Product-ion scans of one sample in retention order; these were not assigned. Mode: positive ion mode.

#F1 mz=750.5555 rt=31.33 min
strong (>30%): 663.390
medium (5-30%): 733.417 732.478 692.530 665.085 626.613 607.459
weak (<5%): 719.342 705.536 690.421 611.021

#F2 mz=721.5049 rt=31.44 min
strong (>30%): 721.514
medium (5-30%): 704.499 703.662 664.305 663.584 661.683 636.556 603.531 597.665 283.311
weak (<5%): 713.095 702.725 686.006 684.274 676.531 660.585 658.535 657.393 644.681 604.260 595.482 588.613 563.417 541.221 511.524 497.340 479.395 468.343 443.368 441.284 362.894 351.415 303.022 299.141 291.315 284.341

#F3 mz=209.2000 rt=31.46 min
strong (>30%): 190.982 182.147 167.053 148.944 139.027
medium (5-30%): 153.054
weak (<5%): 110.118

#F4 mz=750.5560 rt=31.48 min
strong (>30%): 750.559 663.400
medium (5-30%): 732.907 715.699 693.245 692.334 674.501 668.905 666.041 665.194 626.427 607.373 407.093
weak (<5%): 706.624 634.910 477.215

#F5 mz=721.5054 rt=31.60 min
strong (>30%): 704.450 703.664 663.252 637.075 636.247
medium (5-30%): 702.508 685.827 685.083 677.881 660.770 639.083 605.148 603.001 601.759 598.723 597.518 595.333 589.422 586.206 585.531 581.933 580.407 579.180 578.546 547.344 469.100 465.073 450.110 442.359 407.246 397.223 351.239 340.414 335.352 303.158 175.045

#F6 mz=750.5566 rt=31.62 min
strong (>30%): 663.392
medium (5-30%): 732.649 692.493 664.649 626.567 607.304
weak (<5%): 707.078 634.160

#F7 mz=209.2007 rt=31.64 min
strong (>30%): 190.972 182.176 167.011 148.929 139.024
medium (5-30%): 153.175 152.037 140.029
weak (<5%): 167.976

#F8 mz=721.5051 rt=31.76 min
strong (>30%): 712.711 704.580 703.677 702.484 664.222 663.301 662.460 661.399 639.225 636.425 579.082
medium (5-30%): 694.575 685.671 683.198 643.711 637.557 620.770 604.225 600.418 597.438 595.494 594.263 593.395 577.442 533.412 505.333 479.302 471.380 443.175 442.014 437.306 415.313 401.737 397.338 394.289 306.963

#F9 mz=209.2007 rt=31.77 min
strong (>30%): 190.962 167.026 149.083 139.050
medium (5-30%): 100.133

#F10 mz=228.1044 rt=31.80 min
strong (>30%): 211.228 210.048 187.026 167.996
medium (5-30%): 187.850 183.970 175.199 169.189 166.099 150.148 146.148 140.149 127.103 124.078 116.136 113.099
weak (<5%): 170.008

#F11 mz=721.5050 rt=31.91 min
strong (>30%): 704.699 703.534 702.452 684.886 663.550 662.697 661.317 660.416 638.932 637.135 636.459 635.703 605.107 597.543 595.331 580.431 509.538 443.326 385.134 351.326
medium (5-30%): 701.050 645.884 606.141 603.029 581.842 569.068 562.056 554.775 548.414 546.328 545.465 535.415 486.899 470.661 397.319 352.285

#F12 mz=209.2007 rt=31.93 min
strong (>30%): 190.957 182.162 167.073 148.973
medium (5-30%): 139.109
weak (<5%): 152.121

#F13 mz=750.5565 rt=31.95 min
strong (>30%): 750.559 663.361
medium (5-30%): 733.563 732.697 692.468 665.172 626.575 607.462 364.218
weak (<5%): 712.302 666.449 664.309 283.240

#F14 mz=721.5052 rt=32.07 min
strong (>30%): 704.297 703.442 702.724 685.132 664.136 663.309 661.236 636.240 603.792 597.485 594.326 397.221
medium (5-30%): 705.630 689.455 678.770 674.868 647.617 639.122 618.203 614.714 595.309 593.628 581.444 580.721 534.519 503.438 492.476 469.142 456.978 442.094 441.462 423.423 390.181 352.313 351.261 310.332

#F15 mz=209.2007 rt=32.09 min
strong (>30%): 191.017 166.939 148.955
medium (5-30%): 153.117 139.103 100.099
weak (<5%): 152.168

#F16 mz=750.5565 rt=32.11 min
strong (>30%): 663.425
medium (5-30%): 733.630 732.639 731.498 715.396 706.080 692.465 691.467 690.179 689.211 626.613 607.393 390.246 387.216
weak (<5%): 707.209 693.070 465.396

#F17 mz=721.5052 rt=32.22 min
strong (>30%): 704.497 703.531 702.506 685.380 636.272
medium (5-30%): 683.075 679.191 675.490 663.969 661.217 639.267 618.498 606.219 605.220 603.171 598.997 595.354 594.329 545.096 531.255 515.338 509.424 505.482 501.334 492.090 488.080 458.513 442.227 439.393 436.267 413.171 400.893 352.209 351.282 338.196 283.195

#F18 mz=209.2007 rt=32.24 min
strong (>30%): 191.104 182.223 166.930 148.940 139.038
medium (5-30%): 152.972 152.094

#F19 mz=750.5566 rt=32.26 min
strong (>30%): 663.370
medium (5-30%): 733.627 732.594 692.524 691.762 626.606 607.437
weak (<5%): 668.427 665.436 633.348 614.285 546.488

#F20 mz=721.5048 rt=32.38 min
strong (>30%): 703.683 702.704 686.473 663.166 661.720 636.979 636.283 597.550 594.318 397.272
medium (5-30%): 704.542 685.325 664.005 661.073 655.561 639.259 633.746 617.732 606.214 605.589 604.595 603.165 598.549 595.326 593.380 580.692 576.739 559.989 545.367 537.508 532.989 520.903 512.374 487.269 382.352 351.260

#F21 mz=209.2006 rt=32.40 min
strong (>30%): 191.015 182.145 166.924 148.964 139.044
medium (5-30%): 167.993 100.088
weak (<5%): 153.087 152.164 138.088

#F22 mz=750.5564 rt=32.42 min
strong (>30%): 663.382
medium (5-30%): 732.570 692.324 690.693 665.482 626.647 607.492 283.333
weak (<5%): 367.334

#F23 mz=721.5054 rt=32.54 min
strong (>30%): 704.567 703.641 702.897 663.279 660.528 636.456 604.960 397.356
medium (5-30%): 672.532 662.503 661.440 659.282 648.248 637.302 631.038 625.380 619.464 617.744 601.667 598.571 597.394 594.017 581.592 578.797 577.975 478.400 469.148 465.159 463.322 443.323 439.128 353.275 352.261 350.427 239.089 183.885

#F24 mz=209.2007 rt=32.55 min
strong (>30%): 191.089 182.207 166.939 149.004 139.136
medium (5-30%): 181.147
weak (<5%): 139.958

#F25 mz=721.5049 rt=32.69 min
strong (>30%): 703.618 702.575 685.543 663.363 661.601 636.725 635.785 617.157 595.327 532.340 442.390 397.254
medium (5-30%): 704.346 675.584 660.622 658.609 655.716 643.681 639.364 633.204 617.901 605.055 597.579 593.713 584.970 580.882 577.174 533.407 520.678 505.485 459.266 421.397 341.114 255.165 185.092 184.116

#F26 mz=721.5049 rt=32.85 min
strong (>30%): 704.503 703.483 702.772 685.495 663.313 661.417 638.208 636.845 636.039 605.418 603.014 597.651 585.020 517.386 465.415 437.361 397.282
medium (5-30%): 689.743 677.892 662.128 660.569 645.668 639.417 604.350 581.362 579.704 571.536 553.579 490.285 445.700 442.348 389.102 381.212 369.411 352.898 283.267

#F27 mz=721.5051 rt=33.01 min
strong (>30%): 703.423 702.554 685.367 663.963 663.054 660.762 636.319 606.019 602.981 598.938 597.481 595.307 594.398 580.256 577.903 443.385 397.298 352.203 351.328 149.060
medium (5-30%): 677.863 668.673 661.526 648.452 639.070 637.063 627.669 623.408 557.144 547.261 540.343 500.406 441.184 388.689 300.972 283.153

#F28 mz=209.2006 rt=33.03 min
strong (>30%): 191.028 182.209 167.050 148.926 139.039
medium (5-30%): 168.061 153.120 100.068

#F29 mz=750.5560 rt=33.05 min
strong (>30%): 692.608 663.479
medium (5-30%): 732.468 705.343 668.440 665.631 626.710 607.368
weak (<5%): 715.664 693.600 664.498 634.010 633.003 591.282 506.120

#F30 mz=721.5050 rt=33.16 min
strong (>30%): 704.416 703.442 702.700 685.624 664.054 663.411 662.760 662.082 637.068 635.981 597.637 594.980 590.646 501.107 397.283 351.222
medium (5-30%): 706.268 677.133 665.669 638.947 627.760 606.467 605.867 604.480 602.557 593.242 589.520 539.067 536.166 479.506 461.263 441.726 405.134 374.278 352.257 346.256

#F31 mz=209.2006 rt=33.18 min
strong (>30%): 191.014 182.148 167.006 148.976
medium (5-30%): 167.982 152.094 139.020 100.076
weak (<5%): 153.184

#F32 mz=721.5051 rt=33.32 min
strong (>30%): 704.094 663.408 661.321 636.367 605.955 604.817 595.293 594.162 549.525 397.288 352.268 351.293
medium (5-30%): 704.724 703.151 702.495 676.704 674.771 660.550 646.538 603.900 597.543 588.868 582.337 545.239 542.173 534.601 487.037 482.385 477.092 442.244 441.370 369.684 325.367 324.328 221.058 186.959

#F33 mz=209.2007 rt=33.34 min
strong (>30%): 191.023 182.178 166.988 148.937 139.036
medium (5-30%): 167.847 153.171 100.114
weak (<5%): 152.155

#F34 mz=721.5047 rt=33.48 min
strong (>30%): 703.737 663.326 662.056 636.359 603.684 597.598 595.419 580.576 397.294
medium (5-30%): 704.522 702.639 697.038 693.493 677.065 660.881 643.437 619.389 616.849 615.805 605.116 578.758 558.445 535.512 487.094 467.430 466.821 444.358 443.332 414.345 407.166 353.168 352.282 351.310 345.368 284.307 258.215

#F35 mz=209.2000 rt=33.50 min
strong (>30%): 191.011 182.142 167.058 148.991
medium (5-30%): 168.043 139.186 100.134

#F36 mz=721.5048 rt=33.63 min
strong (>30%): 703.657 663.455 661.520 636.522 595.422
medium (5-30%): 704.526 702.746 685.112 667.316 664.186 645.457 644.819 639.757 639.090 618.648 616.333 606.021 605.047 604.290 601.437 591.455 580.382 553.421 541.008 535.515 489.323 478.814 463.286 443.275 442.247 401.240 397.336 351.204 313.147 299.182 211.198

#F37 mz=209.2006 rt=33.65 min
strong (>30%): 190.945 182.192 166.985 148.905
medium (5-30%): 166.090 153.175 139.082 100.107
weak (<5%): 122.069

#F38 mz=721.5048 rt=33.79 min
strong (>30%): 704.476 703.541 702.759 686.377 663.188 661.868 636.254 604.420 597.604 578.622 502.706 397.323 351.320
medium (5-30%): 712.620 685.367 683.760 661.184 660.086 658.953 644.601 637.011 605.378 595.407 594.208 586.138 581.735 579.423 577.353 574.376 521.282 489.331 484.381 469.356 442.812 353.297 352.294

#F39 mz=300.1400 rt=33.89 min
strong (>30%): 300.144 215.234
medium (5-30%): 245.021 241.219 240.120 180.085 177.005 170.927 95.022 80.917
weak (<5%): 172.134

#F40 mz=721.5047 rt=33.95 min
strong (>30%): 703.653 702.666 685.320 663.228 660.676 636.361 605.708 604.970 604.092 597.598 469.223 397.367
medium (5-30%): 715.067 704.488 664.672 661.796 639.741 617.775 594.441 584.948 581.190 538.572 536.639 525.610 517.165 493.895 467.449 466.724 461.194 447.156 442.309 352.294 351.339 326.984 257.217 253.277

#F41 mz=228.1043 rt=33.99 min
strong (>30%): 210.968 186.925 170.131
medium (5-30%): 209.991 205.116 193.144 186.048 185.216 169.181 167.010 133.882 128.005 115.125 108.033
weak (<5%): 129.092

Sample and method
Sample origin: Homo sapiens
Instrument: LTQ Velos ETD
Material: blood plasma
Method: LC-MS/MS lipidomics, positive mode
Clinical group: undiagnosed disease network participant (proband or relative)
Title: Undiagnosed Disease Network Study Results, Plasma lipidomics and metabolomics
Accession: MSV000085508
